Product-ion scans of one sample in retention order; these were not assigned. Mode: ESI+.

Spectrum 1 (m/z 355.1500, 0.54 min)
msms = [(182.0808, 334), (165.0740, 81), (164.0710, 526), (164.0400, 80), (163.0391, 999), (145.0285, 72), (136.0749, 153), (135.0461, 90), (110.0617, 71)]

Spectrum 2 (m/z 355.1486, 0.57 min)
msms = [(183.0823, 69), (182.0808, 451), (165.0721, 79), (164.0705, 736), (164.0409, 127), (163.0392, 999), (145.0290, 122), (136.0757, 112), (135.0437, 104), (126.0543, 42), (110.0618, 60)]

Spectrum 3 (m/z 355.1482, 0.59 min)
msms = [(301.1161, 46), (183.0846, 65), (182.0799, 368), (165.0733, 180), (164.0708, 774), (164.0406, 104), (163.0384, 999), (145.0290, 156), (136.0762, 181), (135.0441, 95), (128.0714, 44), (110.0611, 113)]

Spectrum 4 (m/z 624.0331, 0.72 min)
msms = [(622.0293, 999), (540.0052, 140), (477.9866, 60)]

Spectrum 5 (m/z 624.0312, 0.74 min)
msms = [(622.0287, 999), (558.0148, 44), (540.0054, 145), (477.9877, 60), (393.9699, 55)]

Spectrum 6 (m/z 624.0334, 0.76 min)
msms = [(622.0283, 999), (558.0143, 50), (540.0042, 115), (477.9869, 46)]

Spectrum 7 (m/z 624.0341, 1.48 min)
msms = [(622.0289, 999), (558.0148, 46), (540.0049, 160), (477.9881, 61), (475.9913, 48), (393.9691, 48)]

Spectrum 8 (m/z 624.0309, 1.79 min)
msms = [(622.0286, 999), (558.0147, 51), (540.0049, 135), (477.9880, 66)]

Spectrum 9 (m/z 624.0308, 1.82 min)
msms = [(622.0283, 999), (540.0043, 116), (477.9882, 52)]

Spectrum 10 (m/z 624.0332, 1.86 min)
msms = [(622.0297, 999), (558.0159, 56), (540.0045, 104), (477.9876, 55)]

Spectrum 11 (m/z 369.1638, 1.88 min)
msms = [(299.0993, 126), (287.0955, 104), (271.1071, 371), (257.0911, 76), (245.0871, 76), (229.0951, 114), (182.0812, 602), (177.0540, 158), (165.0726, 104), (164.0710, 999), (163.0384, 381), (145.0287, 117), (136.0760, 173), (110.0626, 83)]

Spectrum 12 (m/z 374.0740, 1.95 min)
msms = [(337.0862, 52), (255.0173, 56), (215.0554, 60), (164.0415, 158), (163.0381, 999), (145.0296, 153), (135.0441, 89)]

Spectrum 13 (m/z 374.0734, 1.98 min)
msms = [(359.0719, 103), (323.0346, 64), (255.0154, 87), (237.0070, 76), (218.9959, 74), (215.0523, 167), (213.0061, 52), (164.0426, 104), (163.0388, 999), (145.0281, 108), (135.0434, 206), (124.9905, 73)]

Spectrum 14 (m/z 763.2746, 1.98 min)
msms = [(411.1905, 59), (410.1837, 267), (409.1816, 999), (409.1082, 184), (377.0840, 94), (163.0385, 226)]

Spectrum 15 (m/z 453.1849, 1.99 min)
msms = [(421.1564, 136), (405.1584, 54), (404.1507, 200), (403.1486, 999), (385.1392, 152), (372.1246, 57), (371.1214, 288), (343.1271, 366), (326.1197, 83), (325.1151, 222), (296.1122, 64), (284.1124, 74), (248.0991, 54), (163.0389, 107)]

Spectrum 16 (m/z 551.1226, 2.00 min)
msms = [(429.0697, 62), (411.0559, 167), (405.0697, 71), (393.0437, 94), (387.0598, 68), (377.0768, 55), (349.0227, 51), (218.9948, 50), (207.1375, 126), (189.1280, 53), (165.0478, 48), (164.0408, 143), (163.0389, 999), (145.0292, 98)]

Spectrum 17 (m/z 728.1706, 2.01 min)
msms = [(378.0856, 126), (377.0827, 999), (215.0517, 49), (164.0429, 60), (163.0387, 421)]

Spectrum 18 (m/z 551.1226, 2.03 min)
msms = [(429.0663, 77), (411.0577, 147), (405.0731, 74), (393.0460, 92), (387.0603, 66), (273.0247, 51), (255.0147, 43), (218.9972, 47), (207.1367, 107), (189.1267, 54), (164.0419, 117), (163.0386, 999), (145.0268, 73), (135.0440, 64)]

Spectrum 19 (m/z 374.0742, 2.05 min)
msms = [(359.0699, 66), (255.0136, 86), (237.0047, 89), (231.0170, 71), (218.9955, 63), (215.0506, 112), (213.0041, 88), (185.0188, 51), (164.0426, 156), (163.0389, 999), (152.9840, 51), (145.0292, 133), (135.0436, 168), (117.0357, 48)]

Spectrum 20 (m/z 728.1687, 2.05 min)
msms = [(378.0862, 110), (377.0824, 999), (374.0738, 41), (359.0738, 41), (215.0524, 66), (164.0416, 53), (163.0389, 456)]

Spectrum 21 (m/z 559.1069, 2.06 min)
msms = [(409.0227, 120), (377.0841, 62), (373.0049, 61), (164.0431, 111), (163.0384, 999), (145.0289, 50), (135.0419, 71)]

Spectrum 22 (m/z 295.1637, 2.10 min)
msms = [(295.1647, 43), (278.1351, 48), (219.0184, 45), (208.0664, 214), (207.0645, 999), (176.0405, 163), (175.0378, 579), (147.0443, 217), (119.0506, 61)]

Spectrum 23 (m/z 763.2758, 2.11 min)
msms = [(425.1441, 47), (411.1879, 48), (410.1823, 225), (410.1147, 60), (409.1820, 999), (409.1092, 290), (385.1317, 40), (378.0834, 43), (377.0802, 68), (247.0522, 57), (163.0389, 73)]

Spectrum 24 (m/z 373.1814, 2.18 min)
msms = [(373.1812, 999), (371.1667, 122), (329.1551, 71), (295.0590, 37), (191.1427, 70), (163.0381, 188), (145.0268, 63)]

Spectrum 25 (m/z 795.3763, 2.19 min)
msms = [(633.1371, 50), (411.1942, 115), (411.1197, 42), (410.1855, 327), (410.1173, 42), (409.1809, 999), (409.1067, 305), (331.1015, 49), (247.0587, 58)]

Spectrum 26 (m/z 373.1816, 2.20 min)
msms = [(373.1814, 999), (371.1693, 56), (330.1561, 29), (329.1554, 115), (304.0540, 23), (273.0332, 21), (209.1494, 25), (191.1421, 20), (177.0553, 34), (164.0457, 21), (163.0384, 97), (145.0260, 32), (138.0936, 22), (133.0995, 30)]

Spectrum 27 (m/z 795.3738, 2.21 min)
msms = [(633.1379, 56), (411.1906, 77), (410.1856, 222), (410.1110, 86), (409.1813, 999), (409.1089, 246), (331.0999, 54), (303.0490, 41), (247.0564, 41), (163.0400, 43)]

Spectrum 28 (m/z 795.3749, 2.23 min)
msms = [(411.1918, 59), (410.1852, 206), (409.1816, 999), (409.1088, 129)]

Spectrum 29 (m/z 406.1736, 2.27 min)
msms = [(357.1028, 424), (305.1057, 498), (247.0586, 489), (246.0510, 389), (229.1168, 405), (207.1367, 980), (207.0648, 797), (203.0551, 832), (189.1274, 498), (163.0406, 639), (158.9952, 470), (151.0742, 415), (149.0988, 448), (147.1165, 999)]

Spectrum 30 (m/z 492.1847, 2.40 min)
msms = [(451.1871, 76), (331.1283, 108), (330.1383, 114), (329.1145, 93), (315.1387, 76), (314.1314, 112), (313.1201, 94), (312.1202, 340), (289.0533, 233), (207.1381, 89), (178.0584, 219), (177.0538, 999), (147.0451, 87), (145.0264, 96)]

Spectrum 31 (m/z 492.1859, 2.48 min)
msms = [(451.1965, 47), (330.1326, 127), (314.1362, 50), (312.1205, 128), (289.0521, 74), (178.0582, 132), (177.0542, 999), (162.0547, 50), (145.0285, 97)]

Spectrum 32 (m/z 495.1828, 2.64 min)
msms = [(495.1813, 999), (452.1961, 54), (451.1917, 198), (314.1350, 74), (290.0553, 148), (289.0518, 970), (287.0360, 87), (247.1315, 45), (245.0611, 101), (229.1184, 115), (207.1367, 57), (203.0526, 58), (178.0578, 50), (177.0534, 251)]

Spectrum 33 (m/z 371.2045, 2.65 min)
msms = [(209.1522, 47), (207.0652, 85), (178.0563, 179), (177.0543, 999), (175.0384, 74), (151.1125, 53), (149.0620, 62), (146.0325, 41), (145.0290, 365), (133.1015, 82), (117.0335, 48)]

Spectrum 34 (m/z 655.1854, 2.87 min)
msms = [(347.0750, 275), (317.0529, 42), (316.0516, 184), (315.0485, 999)]

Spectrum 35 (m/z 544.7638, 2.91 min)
msms = [(544.7646, 999), (543.2349, 36), (536.2590, 45), (535.7566, 50), (473.2004, 39), (465.1979, 37), (464.1936, 43), (455.1843, 37), (448.3379, 90), (381.1521, 39), (269.1880, 57), (251.1771, 62), (163.0582, 55), (145.0490, 40)]

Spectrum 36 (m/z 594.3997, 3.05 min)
msms = [(594.3987, 402), (592.3827, 139), (578.3916, 68), (577.3907, 313), (576.3884, 999), (436.2758, 45), (435.2727, 197), (287.0544, 125), (273.2201, 63), (256.2126, 72), (255.2101, 419), (161.1329, 59)]

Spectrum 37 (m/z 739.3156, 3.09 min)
msms = [(369.1172, 217), (351.1054, 71), (210.1580, 42), (209.1530, 133), (208.0672, 134), (207.0644, 999), (175.0376, 170), (166.0864, 41)]

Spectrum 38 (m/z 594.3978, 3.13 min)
msms = [(594.3975, 796), (592.3831, 999), (578.3994, 84), (577.3920, 290), (576.3867, 615), (574.3677, 95), (435.2728, 154), (287.0531, 180), (273.2206, 68), (256.2150, 55), (255.2098, 281), (253.1927, 63), (207.0644, 134), (161.1324, 50)]

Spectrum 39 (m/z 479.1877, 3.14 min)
msms = [(479.1870, 999), (437.2156, 59), (436.1965, 136), (435.1974, 524), (417.1808, 62), (393.1858, 166), (375.1745, 89), (304.0420, 45), (303.0510, 64), (290.0532, 64), (289.0513, 308), (231.1334, 55), (216.1215, 48), (135.1178, 51)]

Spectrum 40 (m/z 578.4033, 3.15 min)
msms = [(578.4026, 999), (576.3858, 376), (561.3960, 30), (560.3934, 78), (558.3753, 38), (435.2719, 35), (289.0480, 21), (273.2207, 36), (256.2122, 32), (255.2096, 100), (253.1935, 68), (167.0673, 34), (161.1323, 34), (124.1119, 20)]

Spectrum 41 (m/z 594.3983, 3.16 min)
msms = [(594.3981, 999), (592.3821, 456), (578.4003, 179), (577.3870, 136), (576.3895, 394), (435.2724, 172), (416.3478, 78), (287.0547, 108), (256.2106, 103), (255.2092, 232), (253.1945, 68), (207.0643, 89), (177.0555, 118), (161.1313, 131)]

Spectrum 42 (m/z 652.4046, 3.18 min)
msms = [(652.4027, 537), (634.3892, 135), (594.3914, 104), (593.3848, 331), (592.3820, 999), (575.3696, 96), (574.3708, 333), (546.3499, 74), (545.3448, 229), (435.2704, 249), (273.2188, 77), (256.2133, 74), (255.2089, 499), (161.1322, 80)]

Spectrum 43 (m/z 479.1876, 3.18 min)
msms = [(479.1870, 999), (437.2048, 41), (436.2022, 104), (435.1975, 496), (394.1866, 41), (393.1864, 240), (375.1761, 36), (290.0569, 35), (289.0521, 129), (283.1512, 45), (271.0420, 51), (231.1347, 54), (216.1232, 43), (198.1137, 48)]

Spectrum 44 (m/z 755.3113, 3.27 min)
msms = [(568.2166, 96), (567.2159, 232), (566.2117, 699), (535.1844, 63), (534.1854, 161), (402.1340, 110), (401.1311, 425), (400.1241, 360), (370.1094, 228), (369.1063, 999), (368.0980, 327), (347.1237, 207), (315.0954, 105), (166.0867, 60)]

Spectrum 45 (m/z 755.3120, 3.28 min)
msms = [(567.2132, 180), (566.2115, 570), (535.1890, 72), (534.1860, 122), (402.1345, 79), (401.1320, 370), (400.1246, 348), (387.1173, 40), (370.1099, 210), (369.1066, 999), (368.0994, 265), (347.1226, 89), (315.0963, 118)]

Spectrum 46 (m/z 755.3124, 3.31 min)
msms = [(598.2380, 56), (568.2114, 62), (567.2137, 250), (566.2115, 557), (538.2152, 69), (534.1835, 100), (401.1311, 332), (400.1242, 290), (370.1074, 129), (369.1070, 999), (368.0995, 218), (347.1227, 177), (315.0951, 163), (166.0870, 60)]

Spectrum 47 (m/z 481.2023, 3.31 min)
msms = [(481.2026, 999), (479.1866, 208), (438.2165, 100), (437.2118, 521), (435.2001, 128), (419.2050, 46), (395.2011, 165), (394.1892, 45), (393.1820, 49), (289.0511, 47), (275.1583, 38), (271.0428, 55), (233.1499, 132), (211.1682, 34)]

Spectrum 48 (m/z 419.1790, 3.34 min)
msms = [(417.3545, 97), (416.3503, 133), (387.1516, 109), (356.1297, 82), (355.1269, 291), (327.1298, 66), (205.0689, 133), (204.0649, 827), (196.0956, 74), (172.0388, 178), (167.0693, 60), (137.0793, 99), (136.0762, 999), (108.0818, 104)]

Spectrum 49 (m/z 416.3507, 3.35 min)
msms = [(416.3501, 701), (414.3357, 999), (396.3260, 85), (387.1494, 88), (355.1254, 195), (327.1368, 114), (273.2209, 156), (271.2048, 88), (253.1912, 101), (204.0650, 833), (172.0384, 238), (167.0699, 80), (136.0765, 799), (108.0839, 140)]

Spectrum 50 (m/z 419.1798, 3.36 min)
msms = [(417.3524, 172), (416.3480, 291), (387.1561, 67), (355.1270, 213), (337.1152, 62), (327.1327, 90), (277.0950, 92), (273.2197, 87), (205.0685, 86), (204.0644, 734), (172.0390, 218), (137.0784, 93), (136.0762, 999), (108.0825, 107)]

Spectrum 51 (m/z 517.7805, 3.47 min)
msms = [(417.3555, 249), (416.3525, 999), (255.2099, 82), (163.0607, 109), (145.0503, 159), (127.0400, 50), (115.0406, 63), (97.0299, 45)]

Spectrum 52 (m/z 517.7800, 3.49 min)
msms = [(417.3549, 256), (416.3527, 999), (255.2105, 73), (163.0598, 122), (145.0500, 155), (133.0505, 42), (127.0397, 55), (115.0403, 60), (97.0303, 45)]

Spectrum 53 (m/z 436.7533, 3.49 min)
msms = [(418.3567, 48), (417.3543, 245), (416.3520, 999), (273.2204, 40), (255.2097, 42), (163.0601, 50), (145.0503, 73)]

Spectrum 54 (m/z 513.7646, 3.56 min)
msms = [(513.7644, 999), (505.2550, 80), (504.7596, 68), (442.7029, 82), (442.1989, 99), (417.3559, 48), (416.3505, 635), (414.3341, 48), (273.2178, 47), (255.2077, 119), (163.0609, 92), (145.0491, 117), (127.0397, 79), (97.0309, 73)]

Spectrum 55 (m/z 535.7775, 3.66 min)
msms = [(535.7792, 999), (527.7700, 67), (527.2735, 91), (526.7689, 116), (479.1302, 43), (457.7036, 80), (457.2059, 68), (430.3655, 70), (416.3540, 80), (414.3372, 54), (215.1765, 59), (213.1259, 43), (207.0647, 99), (133.1015, 48)]

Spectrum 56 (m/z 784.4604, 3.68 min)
msms = [(784.4617, 747), (782.4470, 98), (767.4530, 79), (766.4508, 158), (369.1170, 191), (255.2090, 278), (253.1933, 61), (215.1057, 83), (208.0684, 120), (207.0643, 999), (205.1214, 78), (175.0389, 96), (161.1330, 112), (147.1167, 72)]

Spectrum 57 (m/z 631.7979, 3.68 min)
msms = [(631.7995, 999), (623.2959, 162), (622.7921, 189), (578.4014, 92), (560.7346, 128), (560.2328, 113), (417.3550, 164), (416.3493, 408), (208.0661, 193), (207.0645, 807), (175.0381, 199), (161.1313, 101), (159.1147, 91), (124.1142, 78)]

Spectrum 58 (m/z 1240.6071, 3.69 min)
msms = [(1240.6083, 597), (1223.5964, 74), (1222.6006, 82), (784.4608, 90), (416.3499, 121), (398.3393, 109), (369.1147, 235), (273.2183, 73), (256.2130, 68), (255.2094, 178), (208.0678, 99), (207.0646, 999), (175.0387, 89), (145.0512, 54)]

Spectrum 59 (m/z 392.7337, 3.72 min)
msms = [(309.0952, 46), (274.2241, 50), (273.2206, 107), (255.2079, 100), (208.0675, 130), (207.0643, 999), (176.0411, 52), (175.0387, 504), (161.1308, 79), (147.0441, 122), (119.0497, 63), (114.0904, 42)]

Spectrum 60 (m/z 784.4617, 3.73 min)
msms = [(784.4623, 809), (767.4516, 113), (766.4493, 160), (369.1163, 175), (256.2128, 56), (255.2099, 243), (209.0730, 59), (208.0686, 119), (207.0647, 999), (205.1228, 82), (175.0387, 80), (161.1319, 91), (147.1168, 74), (126.1280, 60)]

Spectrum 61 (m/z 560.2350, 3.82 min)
msms = [(545.2344, 85), (520.2576, 108), (519.2546, 999), (493.2143, 75), (477.2441, 262), (366.1660, 102), (315.1907, 157), (294.2115, 138), (293.2106, 193), (276.2042, 108), (275.1987, 271), (257.1913, 82), (176.0772, 100), (165.0867, 110)]

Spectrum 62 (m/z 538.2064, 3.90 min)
msms = [(379.2398, 84), (328.1158, 49), (293.2087, 149), (275.1995, 178), (257.1893, 123), (191.1437, 52), (189.1258, 61), (178.0581, 135), (177.0543, 999), (161.0587, 84), (153.0900, 55), (145.0293, 133), (137.0957, 63)]

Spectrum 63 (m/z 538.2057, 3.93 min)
msms = [(379.2398, 46), (293.2077, 57), (275.1985, 99), (257.1888, 44), (199.1468, 43), (191.1445, 49), (178.0589, 130), (177.0542, 999), (145.0282, 162)]

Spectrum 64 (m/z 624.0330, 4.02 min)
msms = [(622.0294, 999), (540.0046, 119), (477.9864, 55)]

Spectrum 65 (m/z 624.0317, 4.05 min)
msms = [(622.0289, 999), (558.0164, 45), (540.0052, 123), (477.9891, 65), (393.9688, 47)]

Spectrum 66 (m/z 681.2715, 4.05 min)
msms = [(353.2252, 198), (352.2162, 223), (351.2124, 999)]

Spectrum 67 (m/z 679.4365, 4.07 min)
msms = [(353.2273, 178), (352.2155, 205), (351.2126, 999)]

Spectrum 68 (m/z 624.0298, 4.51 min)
msms = [(622.0290, 999), (558.0141, 53), (540.0045, 124), (477.9882, 57)]

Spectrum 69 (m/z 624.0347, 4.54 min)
msms = [(622.0283, 999), (558.0168, 49), (540.0052, 183), (477.9880, 59)]

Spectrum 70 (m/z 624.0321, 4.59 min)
msms = [(622.0289, 999), (558.0137, 46), (540.0052, 157), (477.9868, 57)]

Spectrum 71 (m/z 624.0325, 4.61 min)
msms = [(622.0284, 999), (558.0161, 55), (540.0043, 141), (477.9872, 69), (393.9691, 44)]

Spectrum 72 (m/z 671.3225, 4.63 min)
msms = [(671.3240, 999), (510.2730, 36), (509.2687, 127), (421.1271, 47), (365.1040, 40), (344.1426, 36)]

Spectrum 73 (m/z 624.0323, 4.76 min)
msms = [(622.0284, 999), (558.0154, 48), (540.0040, 138), (477.9861, 55)]

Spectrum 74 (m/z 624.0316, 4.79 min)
msms = [(622.0302, 999), (558.0170, 46), (540.0053, 104), (477.9877, 42), (475.9919, 47)]

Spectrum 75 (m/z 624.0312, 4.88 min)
msms = [(622.0286, 999), (540.0061, 132), (477.9882, 50)]

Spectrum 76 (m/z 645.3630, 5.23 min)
msms = [(645.3632, 999), (636.8557, 60), (636.3557, 108), (635.8559, 155), (573.8009, 65), (573.2940, 205), (418.3524, 56), (416.3502, 295), (255.2100, 101), (233.1885, 57), (161.1315, 172), (147.1169, 85), (145.1005, 65), (133.1031, 61)]

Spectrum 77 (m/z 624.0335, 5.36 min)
msms = [(622.0283, 999), (540.0028, 138), (477.9892, 61), (475.9915, 44)]

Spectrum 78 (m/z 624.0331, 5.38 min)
msms = [(622.0281, 999), (558.0157, 40), (540.0051, 155), (477.9874, 74), (475.9906, 49)]

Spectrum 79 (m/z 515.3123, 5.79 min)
msms = [(478.3294, 51), (460.2509, 122), (459.2471, 999), (415.2196, 54), (314.2733, 55), (313.2729, 133), (184.0719, 65), (146.9821, 159), (104.1091, 404)]

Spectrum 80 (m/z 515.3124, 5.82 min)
msms = [(485.7667, 73), (479.3361, 56), (478.3290, 67), (460.2487, 119), (459.2464, 999), (415.2171, 48), (337.2725, 53), (313.2716, 159), (240.0995, 50), (184.0728, 60), (146.9814, 212), (104.1086, 338)]

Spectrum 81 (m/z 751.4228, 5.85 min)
msms = [(751.4223, 999), (749.5350, 80), (502.2368, 57), (501.2296, 186), (492.2617, 51), (491.2583, 219), (307.2246, 54), (283.1521, 152), (104.1061, 47)]

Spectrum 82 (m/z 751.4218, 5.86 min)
msms = [(751.4218, 999), (749.5298, 59), (502.2263, 83), (501.2292, 193), (492.2632, 97), (491.2605, 375), (307.2255, 46), (283.1509, 80)]

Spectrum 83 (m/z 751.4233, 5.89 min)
msms = [(751.4235, 999), (749.5228, 71), (502.2337, 71), (501.2341, 115), (492.2650, 56), (491.2600, 229), (283.1521, 100)]

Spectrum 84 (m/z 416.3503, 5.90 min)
msms = [(416.3503, 999), (399.3384, 24), (398.3376, 74), (274.2233, 46), (273.2203, 151), (256.2107, 18), (255.2099, 53), (161.1304, 56), (147.1160, 22), (133.1033, 16), (126.1291, 23), (121.1041, 15)]

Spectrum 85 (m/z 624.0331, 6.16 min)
msms = [(622.0293, 999), (558.0156, 54), (540.0043, 130), (477.9903, 52)]

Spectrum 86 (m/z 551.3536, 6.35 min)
msms = [(551.3541, 999), (549.3907, 109)]

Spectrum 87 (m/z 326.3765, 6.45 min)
msms = [(326.3767, 999), (186.2216, 170)]

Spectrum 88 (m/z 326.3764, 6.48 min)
msms = [(326.3772, 999), (186.2216, 111)]

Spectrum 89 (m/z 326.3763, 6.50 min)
msms = [(326.3768, 999), (186.2224, 114)]

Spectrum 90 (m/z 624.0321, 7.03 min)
msms = [(622.0283, 999), (558.0156, 56), (540.0045, 122), (477.9870, 40)]

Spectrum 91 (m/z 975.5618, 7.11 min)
msms = [(975.5661, 999), (813.5032, 92), (698.3502, 104), (697.3400, 141), (682.3549, 118), (681.3468, 271), (535.2919, 72), (519.2920, 122), (405.1292, 76), (347.0926, 113), (335.2544, 55), (259.2069, 55)]

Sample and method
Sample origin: Solanum lycopersicum
Mass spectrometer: maXis
Preparation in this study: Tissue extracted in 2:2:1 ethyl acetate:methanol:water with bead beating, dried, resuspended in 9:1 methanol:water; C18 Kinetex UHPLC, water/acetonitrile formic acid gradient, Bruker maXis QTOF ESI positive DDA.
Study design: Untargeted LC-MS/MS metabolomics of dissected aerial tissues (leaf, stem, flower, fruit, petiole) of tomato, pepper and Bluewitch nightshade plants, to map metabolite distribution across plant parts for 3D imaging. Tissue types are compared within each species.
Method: maXis QTOF, C18, positive mode
Material: petiole
Project: 3D Nightshade MaXis
Repository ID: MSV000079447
